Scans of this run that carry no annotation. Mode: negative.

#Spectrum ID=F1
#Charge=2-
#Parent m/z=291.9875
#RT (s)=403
#m/z	RA
228.025	1000
291.987	964
215.318	161
60.866	56
108.708	25
210.232	25
65.464	24
95.851	23
119.525	21
//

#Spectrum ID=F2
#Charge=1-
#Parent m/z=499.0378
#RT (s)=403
#m/z	RA
453.035	1000
217.230	642
322.296	178
410.984	162
123.147	160
151.187	147
161.139	144
//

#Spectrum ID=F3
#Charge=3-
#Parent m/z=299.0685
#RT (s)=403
#m/z	RA
257.022	1000
299.069	638
278.985	455
217.224	263
259.001	78
232.983	76
423.593	73
77.307	66
328.593	65
811.759	64
95.120	64
204.989	63
73.906	62
66.097	58
62.590	57
95.646	56
257.052	50
//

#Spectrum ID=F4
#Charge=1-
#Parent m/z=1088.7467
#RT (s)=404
#m/z	RA
197.128	1000
155.081	713
143.118	589
186.124	582
893.628	473
256.203	411
706.159	364
1059.990	341
84.870	324
299.205	282
//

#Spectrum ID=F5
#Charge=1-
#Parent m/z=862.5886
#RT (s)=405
#m/z	RA
60.988	1000
213.014	941
60.991	840
289.152	541
496.572	530
696.861	527
607.271	497
324.776	473
//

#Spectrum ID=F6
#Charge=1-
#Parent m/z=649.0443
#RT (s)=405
#m/z	RA
649.045	1000
60.992	353
54.041	178
151.167	169
293.330	169
224.930	159
52.973	154
//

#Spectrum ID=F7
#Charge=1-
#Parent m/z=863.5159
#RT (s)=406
#m/z	RA
60.985	1000
213.014	970
392.721	489
148.151	473
//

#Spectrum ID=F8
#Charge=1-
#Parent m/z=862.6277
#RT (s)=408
#m/z	RA
213.014	1000
302.238	814
60.984	587
252.735	431
60.987	423
499.280	418
196.042	403
469.347	385
321.332	376
208.007	365
//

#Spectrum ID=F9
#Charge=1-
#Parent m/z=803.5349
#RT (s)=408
#m/z	RA
60.987	1000
224.147	553
110.073	500
78.059	485
279.735	469
//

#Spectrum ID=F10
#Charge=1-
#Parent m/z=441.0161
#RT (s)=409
#m/z	RA
441.017	1000
96.959	68
60.987	57
183.823	55
417.080	52
306.887	51
162.902	51
235.012	47
400.990	44
144.015	43
//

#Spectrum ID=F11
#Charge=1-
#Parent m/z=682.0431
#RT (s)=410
#m/z	RA
60.985	1000
302.238	774
682.051	711
453.035	680
213.014	528
138.096	354
203.105	353
//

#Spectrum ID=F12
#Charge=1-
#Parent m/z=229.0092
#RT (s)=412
#m/z	RA
229.009	1000
215.013	7
//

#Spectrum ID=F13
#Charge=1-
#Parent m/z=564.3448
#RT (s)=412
#m/z	RA
564.345	1000
215.114	487
60.904	108
169.855	75
128.875	66
//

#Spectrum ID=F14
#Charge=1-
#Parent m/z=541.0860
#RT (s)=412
#m/z	RA
497.095	1000
213.014	726
146.936	76
311.010	75
229.173	69
78.025	68
169.931	67
//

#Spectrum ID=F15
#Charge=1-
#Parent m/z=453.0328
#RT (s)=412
#m/z	RA
453.035	1000
213.014	559
143.010	292
152.896	89
239.012	86
392.238	78
98.968	67
//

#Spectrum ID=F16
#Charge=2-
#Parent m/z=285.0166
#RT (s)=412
#m/z	RA
257.021	1000
217.443	230
264.990	225
244.984	190
216.990	135
148.675	67
60.690	63
200.791	62
224.996	61
250.786	59
52.535	55
//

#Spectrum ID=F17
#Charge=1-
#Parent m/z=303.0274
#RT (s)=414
#m/z	RA
257.022	1000
282.981	425
216.988	296
262.992	149
125.931	103
//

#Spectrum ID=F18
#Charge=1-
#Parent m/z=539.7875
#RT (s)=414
#m/z	RA
215.105	1000
60.901	261
496.100	229
213.014	200
302.192	140
249.052	127
//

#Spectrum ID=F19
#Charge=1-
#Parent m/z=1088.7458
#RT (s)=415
#m/z	RA
197.129	1000
143.118	628
256.203	371
186.124	342
155.082	324
893.625	306
210.149	290
915.926	285
101.071	277
88.099	250
105.014	241
192.176	218
110.125	211
133.079	200
//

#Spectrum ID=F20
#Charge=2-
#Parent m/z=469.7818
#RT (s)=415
#m/z	RA
215.492	1000
419.753	403
302.244	399
641.516	365
177.615	363
147.027	349
109.956	335
//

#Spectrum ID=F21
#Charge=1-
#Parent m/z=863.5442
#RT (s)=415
#m/z	RA
213.014	1000
60.985	758
60.988	409
301.205	387
210.839	370
744.525	364
368.907	337
79.035	327
124.922	304
//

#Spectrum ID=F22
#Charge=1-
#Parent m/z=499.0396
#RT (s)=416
#m/z	RA
453.033	1000
60.989	300
397.437	195
397.804	177
359.915	171
173.151	160
365.901	160
409.336	145
74.965	130
99.951	126
//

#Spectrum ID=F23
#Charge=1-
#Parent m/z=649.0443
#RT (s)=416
#m/z	RA
649.043	1000
60.990	470
302.189	375
470.073	178
165.211	176
73.882	167
76.009	162
77.908	154
//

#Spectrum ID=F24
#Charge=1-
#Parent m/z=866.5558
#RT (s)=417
#m/z	RA
60.987	1000
620.136	540
691.693	524
543.820	493
191.120	471
60.984	447
129.980	428
322.872	420
167.179	393
86.014	392
//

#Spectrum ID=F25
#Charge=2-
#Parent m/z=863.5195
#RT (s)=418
#m/z	RA
213.016	1000
60.996	712
702.858	514
435.024	471
517.622	465
146.124	448
860.194	420
603.322	405
70.839	396
590.733	376
68.007	337
//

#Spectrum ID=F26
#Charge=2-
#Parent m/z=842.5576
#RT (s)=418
#m/z	RA
303.231	1000
757.109	560
119.618	543
235.089	527
506.550	509
192.724	432
//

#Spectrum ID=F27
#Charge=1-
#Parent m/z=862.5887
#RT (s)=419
#m/z	RA
213.014	1000
60.985	865
386.931	536
345.303	459
//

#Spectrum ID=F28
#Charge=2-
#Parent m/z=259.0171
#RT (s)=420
#m/z	RA
259.017	1000
213.014	246
143.010	99
239.014	54
217.907	20
192.989	17
211.016	17
163.017	15
257.005	15
60.669	13
217.932	12
218.987	11
238.988	10
231.026	10
230.987	9
189.016	8
190.992	8
154.992	7
//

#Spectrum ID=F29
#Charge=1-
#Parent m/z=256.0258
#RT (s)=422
#m/z	RA
219.846	1000
256.025	995
60.988	336
213.015	325
70.922	175
190.919	168
152.019	159
57.055	158
221.199	156
//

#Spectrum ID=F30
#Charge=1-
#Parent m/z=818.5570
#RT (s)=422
#m/z	RA
60.986	1000
295.228	711
235.484	562
75.690	526
118.615	499
153.243	488
161.383	483
//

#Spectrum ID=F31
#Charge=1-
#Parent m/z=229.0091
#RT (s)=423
#m/z	RA
229.009	1000
//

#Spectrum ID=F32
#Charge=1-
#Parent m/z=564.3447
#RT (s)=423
#m/z	RA
215.116	1000
564.345	779
215.092	287
60.906	278
302.200	202
192.070	149
116.046	139
//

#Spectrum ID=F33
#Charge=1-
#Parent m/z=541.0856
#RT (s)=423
#m/z	RA
497.096	1000
213.014	760
217.055	320
60.926	96
403.407	78
121.857	76
408.680	75
//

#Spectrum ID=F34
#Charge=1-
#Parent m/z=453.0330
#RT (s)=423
#m/z	RA
453.035	1000
213.014	521
143.010	284
412.985	109
302.192	86
//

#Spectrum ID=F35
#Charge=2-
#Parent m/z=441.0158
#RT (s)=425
#m/z	RA
441.016	1000
217.467	155
96.959	107
60.692	62
140.088	59
61.685	57
420.991	54
231.840	50
198.585	49
436.544	49
59.906	48
153.931	47
85.033	45
126.059	45
117.198	44
//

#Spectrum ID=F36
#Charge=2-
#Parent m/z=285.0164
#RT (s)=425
#m/z	RA
257.021	1000
264.989	364
244.983	216
217.456	151
216.988	146
60.689	108
178.991	98
111.773	72
83.677	69
61.510	65
142.232	62
109.351	62
258.027	60
//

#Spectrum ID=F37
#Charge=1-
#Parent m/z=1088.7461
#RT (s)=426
#m/z	RA
197.129	1000
155.082	655
143.118	398
144.102	344
101.071	333
801.981	328
282.183	292
906.935	267
186.124	265
160.087	229
401.811	228
//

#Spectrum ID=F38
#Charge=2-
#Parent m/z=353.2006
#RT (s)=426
#m/z	RA
353.200	1000
96.959	368
216.506	250
266.986	103
292.987	70
60.742	65
332.994	55
312.990	52
212.824	46
181.929	45
264.900	44
162.574	43
325.967	43
//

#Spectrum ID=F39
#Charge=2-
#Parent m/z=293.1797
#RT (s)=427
#m/z	RA
293.179	1000
96.959	510
229.028	38
193.159	32
272.997	31
252.989	29
60.990	23
302.236	20
92.995	18
249.187	15
242.986	15
228.026	13
54.796	12
67.450	10
//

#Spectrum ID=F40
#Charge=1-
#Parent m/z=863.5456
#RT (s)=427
#m/z	RA
213.014	1000
60.986	610
536.614	310
65.881	309
134.889	289
//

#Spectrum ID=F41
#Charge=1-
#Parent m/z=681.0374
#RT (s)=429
#m/z	RA
60.989	1000
302.193	846
681.035	524
320.026	499
544.977	475
//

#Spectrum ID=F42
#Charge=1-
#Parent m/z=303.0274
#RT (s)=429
#m/z	RA
257.021	1000
282.982	476
216.989	381
254.986	173
262.994	147
58.001	105
50.953	99
//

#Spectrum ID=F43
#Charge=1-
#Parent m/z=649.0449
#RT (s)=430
#m/z	RA
649.049	1000
435.024	334
60.997	292
60.994	288
105.060	200
66.000	170
//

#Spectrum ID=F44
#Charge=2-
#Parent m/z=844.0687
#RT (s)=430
#m/z	RA
215.111	1000
844.062	157
302.241	157
1480.269	136
177.544	134
204.608	123
116.912	106
122.216	106
//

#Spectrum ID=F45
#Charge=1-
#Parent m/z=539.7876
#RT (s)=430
#m/z	RA
213.015	1000
496.102	975
60.991	932
302.194	731
291.160	587
60.988	500
420.978	465
234.846	442
443.481	421
50.943	395
51.019	390
//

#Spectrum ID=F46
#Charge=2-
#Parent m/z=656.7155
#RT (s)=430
#m/z	RA
215.307	1000
60.868	278
588.055	235
146.440	201
249.674	195
299.072	180
292.780	179
275.950	178
167.728	177
334.865	174
170.661	170
64.258	168
54.726	167
74.176	167
125.648	166
73.866	149
//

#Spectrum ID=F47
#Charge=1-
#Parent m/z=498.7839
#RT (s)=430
#m/z	RA
453.033	1000
213.015	191
63.906	183
//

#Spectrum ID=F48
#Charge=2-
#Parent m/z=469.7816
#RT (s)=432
#m/z	RA
215.517	1000
60.838	281
96.959	226
61.349	149
392.770	148
145.485	137
381.126	137
53.388	136
219.198	136
135.830	135
81.048	134
134.377	134
110.936	130
79.591	120
//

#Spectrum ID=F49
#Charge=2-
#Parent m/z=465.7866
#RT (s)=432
#m/z	RA
96.959	1000
217.336	850
217.358	365
126.643	289
54.339	283
370.075	259
228.530	254
209.905	250
477.545	245
60.697	244
58.405	241
58.817	219
//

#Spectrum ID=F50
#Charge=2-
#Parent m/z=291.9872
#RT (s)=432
#m/z	RA
291.987	1000
228.025	921
214.882	194
60.972	43
60.969	30
242.752	24
199.334	22
65.540	21
104.231	21
287.551	21
100.880	20
72.676	19
//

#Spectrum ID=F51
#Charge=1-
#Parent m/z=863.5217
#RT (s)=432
#m/z	RA
213.014	1000
302.237	815
60.987	773
610.185	404
528.384	329
609.141	315
253.810	308
//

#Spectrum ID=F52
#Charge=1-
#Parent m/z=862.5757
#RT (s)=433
#m/z	RA
60.992	1000
213.015	650
585.956	592
250.276	541
163.087	503
219.084	491
836.259	487
//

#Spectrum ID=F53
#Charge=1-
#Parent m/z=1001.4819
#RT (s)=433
#m/z	RA
858.799	1000
475.944	978
81.994	884
327.229	879
400.312	863
154.930	825
148.132	751
//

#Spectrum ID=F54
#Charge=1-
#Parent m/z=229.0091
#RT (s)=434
#m/z	RA
229.009	1000
215.111	6
//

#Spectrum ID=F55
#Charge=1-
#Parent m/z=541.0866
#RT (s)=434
#m/z	RA
497.097	1000
213.014	867
217.049	332
456.993	91
//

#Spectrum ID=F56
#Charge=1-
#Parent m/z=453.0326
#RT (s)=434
#m/z	RA
453.035	1000
213.014	610
143.010	227
60.990	166
115.841	84
239.011	81
303.740	68
//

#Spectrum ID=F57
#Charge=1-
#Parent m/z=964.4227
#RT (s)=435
#m/z	RA
488.792	1000
708.987	822
694.606	719
741.691	689
144.032	689
116.056	665
//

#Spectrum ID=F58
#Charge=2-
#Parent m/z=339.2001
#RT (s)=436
#m/z	RA
339.200	1000
183.011	89
318.982	61
278.986	40
60.989	33
298.993	29
290.986	27
60.992	22
320.543	21
261.739	20
178.390	20
251.997	18
319.479	18
143.711	17
110.476	17
//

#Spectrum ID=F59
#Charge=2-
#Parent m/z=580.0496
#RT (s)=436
#m/z	RA
580.049	1000
215.698	377
60.818	120
367.038	76
52.929	66
151.371	66
//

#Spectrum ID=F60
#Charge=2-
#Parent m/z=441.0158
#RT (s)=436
#m/z	RA
441.017	1000
215.675	259
96.959	99
60.814	72
60.817	53
302.198	49
81.037	48
61.834	46
59.425	44
//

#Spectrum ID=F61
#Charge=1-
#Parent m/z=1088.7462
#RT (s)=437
#m/z	RA
197.129	1000
186.124	717
155.082	596
256.201	466
143.118	446
967.490	363
705.139	360
677.901	323
659.498	302
1088.745	297
399.366	287
292.990	279
882.222	269
470.028	261
239.174	252
//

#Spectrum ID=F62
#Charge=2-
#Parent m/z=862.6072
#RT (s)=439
#m/z	RA
217.464	1000
217.440	944
213.013	902
60.691	565
71.339	481
96.709	480
157.243	458
279.148	454
250.658	450
//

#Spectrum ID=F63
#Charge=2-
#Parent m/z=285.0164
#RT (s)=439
#m/z	RA
257.021	1000
264.986	368
217.444	290
244.984	273
216.989	151
178.992	109
60.691	97
224.998	81
189.587	66
265.887	66
98.906	59
108.466	58
218.414	57
//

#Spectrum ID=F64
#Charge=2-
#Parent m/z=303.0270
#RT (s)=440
#m/z	RA
257.021	1000
282.982	476
216.989	355
60.990	271
262.994	205
214.993	151
181.161	130
115.584	126
307.751	115
110.482	115
71.528	113
101.934	106
73.216	104
//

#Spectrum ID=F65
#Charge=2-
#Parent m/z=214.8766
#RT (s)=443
#m/z	RA
194.988	1000
166.993	724
125.872	385
218.960	336
122.893	239
186.896	230
128.994	221
116.995	210
195.006	198
157.863	182
153.128	167
60.637	165
164.995	141
68.325	135
119.779	132
66.832	131
88.216	128
116.452	128
//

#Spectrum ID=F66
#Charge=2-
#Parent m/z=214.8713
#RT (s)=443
#m/z	RA
194.987	1000
166.992	652
195.007	324
122.893	312
125.872	251
128.995	194
186.999	172
186.896	168
96.959	158
60.989	147
157.528	134
61.529	124
81.758	122
218.954	119
//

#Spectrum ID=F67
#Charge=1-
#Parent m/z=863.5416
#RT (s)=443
#m/z	RA
213.015	1000
60.987	816
302.239	735
186.908	424
448.672	402
394.354	402
64.091	391
//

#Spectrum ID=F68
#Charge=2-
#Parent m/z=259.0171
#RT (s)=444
#m/z	RA
259.017	1000
213.014	261
143.010	97
239.013	65
211.016	26
192.989	25
217.981	25
163.017	23
218.987	15
231.024	12
189.016	11
214.018	10
257.002	9
190.992	9
60.667	8
50.365	7
54.251	7
162.841	6
//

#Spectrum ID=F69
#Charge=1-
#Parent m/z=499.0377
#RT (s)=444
#m/z	RA
453.032	1000
215.300	847
60.866	195
186.615	133
203.899	123
233.200	110
61.207	109
//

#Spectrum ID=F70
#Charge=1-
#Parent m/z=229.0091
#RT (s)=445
#m/z	RA
229.009	1000
215.105	7
//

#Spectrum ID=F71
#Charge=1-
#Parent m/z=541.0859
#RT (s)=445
#m/z	RA
497.096	1000
213.014	643
195.023	74
119.102	64
481.002	64
//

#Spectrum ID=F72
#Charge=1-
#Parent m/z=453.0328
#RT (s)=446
#m/z	RA
453.033	1000
213.014	585
143.010	231
239.010	94
119.005	77
258.136	69
91.956	66
114.135	59
//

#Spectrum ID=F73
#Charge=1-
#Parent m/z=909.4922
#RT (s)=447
#m/z	RA
302.192	1000
735.130	903
273.759	729
63.260	624
76.503	619
85.749	550
121.711	545
//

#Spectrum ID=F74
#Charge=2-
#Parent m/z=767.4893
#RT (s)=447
#m/z	RA
279.234	1000
60.988	945
322.108	450
139.476	439
417.926	434
58.906	427
104.580	419
78.406	413
61.545	411
578.216	406
132.964	364
//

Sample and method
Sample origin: Mus musculus
MS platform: Thermo Q Exactive HF-X Orbitrap
Sample: material: liver; extract: water/methanol/MTBE liquid-liquid partition; strain: C57BL/6J; method: reversed phase C18 lipidomics, positive/negative switching; genotype: p53 K316P mutant; experimental factor(s): p53 K316P m/m
Dataset: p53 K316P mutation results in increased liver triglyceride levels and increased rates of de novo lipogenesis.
